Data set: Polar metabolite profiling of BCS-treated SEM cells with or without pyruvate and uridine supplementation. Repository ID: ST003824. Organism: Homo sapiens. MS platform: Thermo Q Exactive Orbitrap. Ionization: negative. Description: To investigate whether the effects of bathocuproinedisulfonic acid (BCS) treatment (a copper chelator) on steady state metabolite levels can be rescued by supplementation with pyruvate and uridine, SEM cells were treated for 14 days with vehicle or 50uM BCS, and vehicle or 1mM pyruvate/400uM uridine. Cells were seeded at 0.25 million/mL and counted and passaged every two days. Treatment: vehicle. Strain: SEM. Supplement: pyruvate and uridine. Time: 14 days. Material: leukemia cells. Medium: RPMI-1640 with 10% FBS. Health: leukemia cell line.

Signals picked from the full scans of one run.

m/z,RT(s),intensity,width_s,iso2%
111.994,271,1.9e6,44,-
152.984,271,1.6e6,6,-
108.003,271,1.6e6,16,-
94.996,273,3.3e6,47,-
258.025,273,1.7e6,7,-
213.992,274,1.0e7,113,-
305.970,274,3.8e6,12,-
129.019,274,1.5e6,22,-
275.972,275,4.1e6,94,-
306.967,275,2.6e6,9,-
152.989,277,1.8e8,123,5
138.020,277,2.2e7,42,-
123.986,277,2.3e6,47,-
395.914,278,1.5e6,28,-
206.990,278,1.9e6,10,-
140.982,280,1.3e7,28,-
812.923,280,1.8e6,6,-
112.987,280,1.6e6,29,-
394.762,281,3.4e6,10,-
394.999,281,5.3e6,63,-
139.023,281,2.1e6,38,-
235.977,281,2.0e6,9,-
140.990,281,1.9e6,9,-
154.994,281,1.5e6,20,-
87.996,283,3.7e6,9,-
197.977,283,1.9e6,15,-
257.995,284,1.1e7,19,-
212.017,286,2.1e6,10,-
108.003,286,1.7e6,19,-
307.022,287,1.7e6,22,-
259.984,287,2.2e8,111,1
231.990,287,1.8e7,109,-
215.995,287,5.0e6,86,-
306.971,287,2.7e6,6,-
189.992,287,2.1e6,28,-
257.864,287,1.9e6,6,-
153.988,287,1.8e6,7,-
184.023,287,1.6e6,37,-
200.013,287,1.6e6,67,-
110.991,289,2.8e7,20,-
257.963,289,5.7e6,10,-
257.867,289,3.8e6,8,-
87.996,289,3.7e6,6,-
217.986,290,5.7e6,107,-
198.002,290,2.9e6,59,-
94.996,290,2.5e6,6,-
228.997,290,1.8e6,9,-
229.999,290,1.5e6,6,-
257.955,293,2.0e6,15,-
141.985,293,1.8e6,6,-
202.987,293,1.6e6,29,-
241.974,293,1.6e6,5,-
395.020,294,8.4e6,16,-
395.189,294,2.0e6,3,-
257.959,296,7.3e6,61,-
394.746,296,2.3e6,7,-
110.991,297,2.9e7,9,-
124.987,297,2.4e6,82,-
395.008,299,6.3e6,15,-
87.885,299,1.6e7,45,-
309.984,299,4.8e6,96,-
87.996,299,4.7e6,10,-
791.017,299,2.6e6,9,-
88.106,299,2.2e6,12,-
243.985,299,1.9e6,24,-
174.002,300,2.5e6,91,-
173.007,300,1.7e6,16,-
138.991,302,3.7e6,18,-
232.986,302,2.6e6,6,-
394.924,303,1.1e7,58,-
394.882,303,2.4e6,12,-
258.984,303,2.8e8,111,-
230.990,303,2.4e7,111,-
200.017,303,1.7e7,113,-
242.982,303,1.3e7,105,-
199.010,303,1.1e7,107,-
171.015,303,3.7e6,67,-
153.988,303,2.4e6,18,-
232.974,305,1.6e7,107,-
259.970,305,2.9e6,80,-
261.980,306,1.8e7,111,-
257.981,306,2.0e9,111,-
350.975,306,7.7e7,110,-
273.976,306,3.9e7,110,-
233.981,306,1.3e7,108,-
123.999,306,4.4e6,99,-
201.992,306,3.6e6,99,-
228.978,306,3.6e6,67,-
212.984,306,2.4e6,37,-
88.107,306,1.8e6,7,-
197.987,308,1.4e8,111,-
170.995,308,9.8e6,107,-
352.970,308,8.3e6,105,-
394.753,308,4.4e6,3,-
94.996,308,3.4e6,7,-
152.984,308,2.0e6,6,-
394.742,309,2.1e6,22,-
98.743,309,4.7e6,78,-
111.994,309,2.6e6,23,-
152.985,309,2.0e6,6,-
351.979,311,1.2e7,105,-
262.988,311,2.7e6,54,-
202.987,311,1.8e6,9,-
167.988,311,1.7e6,9,-
395.914,312,2.1e6,29,-
138.986,312,2.8e8,113,5
87.996,312,5.4e6,7,-
185.969,312,4.2e6,111,-
162.002,312,3.9e6,88,-
257.945,315,2.3e6,64,-
152.983,315,2.0e6,6,-
203.995,316,5.5e6,105,-
232.993,316,2.6e6,12,-
176.984,316,1.5e6,9,-
227.005,318,1.3e7,109,-
174.984,318,8.0e6,113,-
171.988,318,6.6e6,110,-
87.996,318,6.3e6,16,-
107.991,318,5.9e6,130,-
153.988,318,2.1e6,12,-
426.938,319,7.4e6,3,-
394.881,319,2.4e6,12,-
257.995,319,1.3e7,45,-
175.010,319,3.2e6,47,-
791.017,319,2.9e6,12,-
123.986,319,2.2e6,51,-
395.174,321,5.1e6,18,-
256.973,321,3.8e6,24,-
257.865,321,2.9e6,3,-
106.996,321,2.8e6,15,-
198.002,321,2.3e6,29,-
234.969,321,2.0e6,22,-
259.977,322,1.8e8,114,-
275.979,322,4.1e7,111,-
260.992,322,2.9e7,104,-
257.970,322,1.2e7,29,-
257.873,322,5.6e6,6,-
394.756,322,5.4e6,6,-
88.107,322,2.4e6,19,-
205.974,322,2.0e6,9,-
258.004,323,4.7e6,64,-
395.035,323,4.1e6,12,-
306.985,324,3.8e8,106,-
169.992,324,1.3e8,113,-
138.020,324,2.8e7,70,-
257.967,324,1.4e7,94,-
155.992,324,8.8e6,83,-
151.981,324,6.8e6,80,-
304.977,324,5.9e6,101,-
395.020,325,1.0e7,28,-
258.010,325,6.1e6,32,-
196.979,325,1.5e7,116,-
205.986,325,1.3e7,108,-
216.979,325,5.4e6,102,-
257.869,325,5.3e6,3,-
277.975,325,4.6e6,102,-
234.985,325,2.1e6,26,-
154.996,325,2.1e6,13,-
200.013,325,1.6e6,38,-
261.995,327,4.3e6,57,-
321.984,327,4.0e6,42,-
134.007,327,2.3e6,39,-
394.747,328,2.9e6,9,-
301.011,328,2.7e6,80,-
153.997,328,1.9e8,107,-
260.980,328,2.5e7,97,-
87.885,328,2.0e7,16,-
172.023,328,7.1e6,102,-
394.999,328,6.4e6,37,-
257.999,328,6.0e6,6,-
87.883,328,5.4e6,15,-
138.990,328,3.7e6,23,-
139.985,328,2.5e6,88,-
112.987,328,1.7e6,26,-
395.968,329,4.1e8,104,-
396.960,329,2.0e8,105,-
395.178,330,5.2e6,8,-
138.991,330,2.6e6,7,-
88.107,330,2.5e6,9,-
139.023,330,2.1e6,47,-
212.018,330,1.9e6,44,-
394.992,331,1.6e7,98,-
257.992,331,1.1e7,29,-
230.981,331,5.7e6,19,-
226.008,331,3.6e6,97,-
214.987,331,2.5e6,32,-
189.992,331,1.8e6,23,-
335.016,331,1.5e6,25,-
257.959,332,7.0e6,26,-
790.942,332,4.2e8,73,23
154.985,332,9.1e6,48,-
394.930,332,6.8e6,89,-
262.988,332,2.6e6,25,-
278.983,332,1.7e6,47,-
394.896,334,4.5e6,20,-
87.996,334,6.6e6,16,-
135.986,334,5.1e6,120,-
394.763,334,4.5e6,6,-
306.967,334,3.5e6,16,-
394.912,335,1.1e7,48,-
